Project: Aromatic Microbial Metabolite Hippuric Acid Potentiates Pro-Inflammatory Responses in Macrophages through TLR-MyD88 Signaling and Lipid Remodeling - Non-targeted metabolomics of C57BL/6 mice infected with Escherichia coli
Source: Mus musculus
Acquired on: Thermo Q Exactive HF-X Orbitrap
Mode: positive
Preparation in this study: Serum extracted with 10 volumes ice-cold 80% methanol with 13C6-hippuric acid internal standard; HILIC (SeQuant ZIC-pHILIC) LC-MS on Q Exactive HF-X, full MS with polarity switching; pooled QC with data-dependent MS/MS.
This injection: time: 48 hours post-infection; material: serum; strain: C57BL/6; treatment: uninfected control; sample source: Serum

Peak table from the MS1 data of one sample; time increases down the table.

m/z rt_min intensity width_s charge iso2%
156.0772 16.75 2.7e6 28 - -
119.0858 16.75 3.0e5 130 - -
616.8280 16.79 2.5e5 26 - -
418.8816 16.80 1.0e6 34 - -
220.9356 16.86 3.1e6 51 - -
176.9753 16.86 3.1e5 32 - -
172.1336 16.88 2.4e6 28 - -
242.9176 16.88 1.6e6 30 - -
128.9538 16.88 1.3e6 26 - -
147.0768 16.88 1.2e6 5 - -
130.0502 16.88 6.1e5 31 - -
264.8995 16.88 6.0e5 23 - -
440.8636 16.88 5.8e5 22 - -
104.1073 16.88 4.3e5 5 - -
462.8456 16.88 2.9e5 21 - -
84.0447 16.88 2.7e5 105 - -
396.8997 16.92 1.9e6 67 - -
212.0896 16.92 5.7e5 23 - -
438.8559 16.92 2.5e5 48 - -
217.1075 16.94 2.7e6 18 - -
114.0917 16.96 6.0e6 46 - -
88.0759 16.98 5.1e6 5 - -
239.1395 16.99 4.0e6 41 - -
217.1075 16.99 2.9e6 53 - -
173.0813 17.01 8.6e5 26 1 -
88.0760 17.07 5.0e6 9 - -
59.0607 17.07 2.1e6 10 - -
118.0865 17.09 5.6e6 8 - -
173.0813 17.11 8.1e5 10 - -
572.8639 17.11 7.7e5 74 - -
594.8459 17.11 4.4e5 49 - -
156.0772 17.13 1.4e6 34 - -
212.0902 17.17 6.8e5 26 - -
59.0607 17.18 2.0e6 7 - -
61.0400 17.20 2.0e6 60 - -
172.1336 17.22 2.1e6 14 - -
176.9671 17.22 3.4e5 27 - -
213.0954 17.26 5.5e5 137 - -
239.1395 17.28 3.9e6 16 - -
61.0400 17.34 1.7e6 6 - -
118.0866 17.35 5.8e6 22 - -
128.0709 17.37 2.3e5 165 - -
144.0659 17.39 4.0e5 294 - -
127.0757 17.41 2.4e5 82 - -
59.0607 17.47 1.9e6 13 - -
172.1336 17.49 2.1e6 7 - -
118.0865 17.53 5.7e6 38 - -
212.1025 17.53 5.7e5 5 - -
88.0760 17.54 5.0e6 40 - -
239.1395 17.54 4.1e6 13 - -
217.9983 17.54 1.5e6 137 - -
196.0808 17.54 3.8e5 156 - -
195.1232 17.60 5.6e5 36 - -
210.0800 17.60 2.7e5 141 - -
172.1336 17.64 1.8e6 6 - -
416.8739 17.64 2.9e5 135 - -
374.9177 17.66 2.9e6 133 - -
61.0400 17.70 1.7e6 19 - -
114.0917 17.71 5.5e6 13 - -
164.0673 17.71 2.8e5 161 - -
574.8275 17.71 2.6e5 126 - -
135.1019 17.73 3.6e6 56 - -
215.0947 17.73 2.4e5 76 - -
550.8819 17.79 9.3e5 130 - -
172.1336 17.81 2.1e6 9 - -
574.8401 17.83 2.7e5 103 - -
135.1019 17.89 3.8e6 5 - -
212.0898 17.89 7.2e5 36 - -
199.9876 17.89 3.3e5 135 - -
88.0759 17.92 5.0e6 9 - -
396.8878 17.92 2.9e5 130 - -
114.0917 17.94 5.9e6 13 - -
172.1336 17.94 2.2e6 14 - -
212.0902 17.96 7.4e5 40 - -
176.9674 17.96 4.1e5 38 - -
88.0759 18.00 4.9e6 7 - -
59.0607 18.02 1.8e6 15 - -
53.0231 18.02 7.9e5 121 - -
212.0907 18.02 7.0e5 10 - -
280.9942 18.04 8.0e5 142 - -
122.0815 18.06 6.3e6 8 - -
171.1132 18.06 5.1e6 163 - -
172.1336 18.06 2.0e6 6 - -
214.0996 18.06 6.7e5 140 - -
126.0553 18.06 4.0e5 221 - -
195.1232 18.07 5.2e5 20 - -
102.0553 18.07 2.5e5 191 - -
149.0237 18.11 6.3e6 8 - -
88.0759 18.11 4.8e6 9 - -
122.0815 18.15 5.8e6 6 - -
118.0865 18.15 5.0e6 6 - -
172.1336 18.15 1.8e6 5 - -
119.0858 18.17 2.6e5 28 - -
135.1019 18.19 3.9e6 17 - -
217.1075 18.21 2.6e6 35 - -
59.0607 18.21 1.8e6 13 1 -
212.0897 18.23 6.5e5 20 - -
135.1019 18.26 3.8e6 5 - -
212.0908 18.26 5.8e5 9 - -
158.9611 18.32 8.1e5 119 - -
257.9782 18.32 3.4e5 127 - -
196.0025 18.32 2.9e5 151 - -
374.9055 18.32 2.8e5 102 - -
354.9399 18.32 2.6e5 109 - -
122.0815 18.34 6.3e6 17 - -
214.0913 18.34 3.8e6 148 - -
61.0400 18.34 1.7e6 55 - -
212.1003 18.34 5.7e5 43 - -
178.9759 18.34 5.0e5 152 - -
176.9752 18.36 3.3e5 20 - -
114.0917 18.42 5.7e6 25 - -
135.1019 18.43 4.1e6 14 - -
528.9001 18.43 1.3e6 106 - -
239.1395 18.45 4.8e6 63 - -
195.1232 18.45 5.1e5 14 - -
215.0946 18.49 2.6e5 73 - -
398.8758 18.51 3.7e5 127 - -
239.9675 18.51 3.0e5 138 - -
550.8694 18.53 2.9e5 98 - -
127.0757 18.53 2.7e5 98 - -
122.0815 18.55 6.2e6 7 - -
118.0866 18.55 5.6e6 48 - -
88.0759 18.55 4.6e6 8 - -
172.1336 18.55 1.8e6 30 - -
53.0235 18.55 8.1e5 141 - -
176.9762 18.55 4.1e5 92 - -
157.9889 18.55 2.5e5 154 - -
168.0693 18.55 2.4e5 135 - -
123.0406 18.57 9.4e5 159 - -
394.8920 18.57 3.8e5 97 - -
152.1285 18.59 1.7e6 22 - -
552.8456 18.59 4.5e5 91 - -
173.1290 18.59 2.4e5 171 - -
135.1019 18.61 4.1e6 7 - -
236.9385 18.61 2.5e5 122 - -
353.9390 18.62 2.7e5 108 - -
122.0815 18.66 5.7e6 18 - -
217.1075 18.66 2.4e6 15 - -
172.1336 18.66 1.7e6 17 - -
61.0400 18.66 1.5e6 76 - -
158.9611 18.68 8.0e5 20 - -
376.8938 18.70 6.9e5 92 - -
369.9622 18.70 3.5e5 106 - -
176.9672 18.70 3.1e5 10 - -
259.9669 18.74 7.4e5 134 - -
212.0900 18.74 6.5e5 31 - -
213.0927 18.74 2.8e5 133 - -
149.0237 18.79 6.1e6 10 - -
59.0607 18.79 1.7e6 14 - -
212.0908 18.79 7.4e5 15 - -
393.9205 18.79 2.9e5 80 - -
114.0917 18.81 5.1e6 10 - -
239.1395 18.83 4.6e6 7 - -
704.8643 18.83 2.8e5 84 - -
235.9669 18.85 1.7e6 126 - -
217.9983 18.85 1.3e6 15 - -
552.8581 18.87 5.2e5 73 - -
171.1132 18.91 5.1e6 37 - -
119.0399 18.91 8.2e5 84 - -
143.0400 18.91 5.4e5 125 - -
122.0815 18.93 5.7e6 10 - -
60.0560 18.93 1.0e6 34 - -
115.9644 18.93 2.3e5 166 - -
254.9490 18.95 3.6e5 123 - -
135.1019 18.98 4.1e6 10 - -
156.9910 19.00 7.3e5 156 - -
158.9865 19.00 2.6e5 157 - -
193.9983 19.10 4.4e6 14 - -
276.1964 19.16 5.1e6 17 - -
242.9176 19.16 4.5e5 23 - -
212.1649 19.16 3.9e5 17 - -
205.0864 19.16 3.7e5 16 - -
222.1494 19.16 3.1e5 16 - -
250.0514 19.16 2.3e5 23 - -
114.0917 19.18 5.1e6 20 - -
278.2484 19.18 9.9e5 15 1 -
166.0867 19.18 3.4e5 15 - -
298.2746 19.18 3.3e5 15 - -
270.2796 19.18 2.9e5 15 - -
298.9129 19.18 2.8e5 23 - -
276.9310 19.20 5.8e5 25 - -
194.0851 19.23 4.9e6 24 - -
212.0908 19.23 2.8e5 5 - -
122.0815 19.25 5.2e6 37 - -
234.1858 19.25 4.7e5 18 - -
279.1596 19.27 5.5e6 17 1 -
109.1015 19.27 2.6e6 28 1 -
277.1997 19.27 8.6e5 17 - -
161.0965 19.27 6.1e5 18 - -
294.2432 19.27 5.4e5 16 - -
209.1905 19.27 4.8e5 15 - -
296.2589 19.27 4.4e5 16 - -
220.1337 19.27 3.4e5 18 - -
173.1176 19.27 2.8e5 29 - -
280.2640 19.29 5.3e6 14 1 -
419.3162 19.29 2.6e6 16 1 5
228.1963 19.29 1.9e6 16 1 -
107.0495 19.29 5.4e5 28 - -
278.2120 19.29 3.5e5 15 - -
327.0786 19.29 3.4e5 16 - -
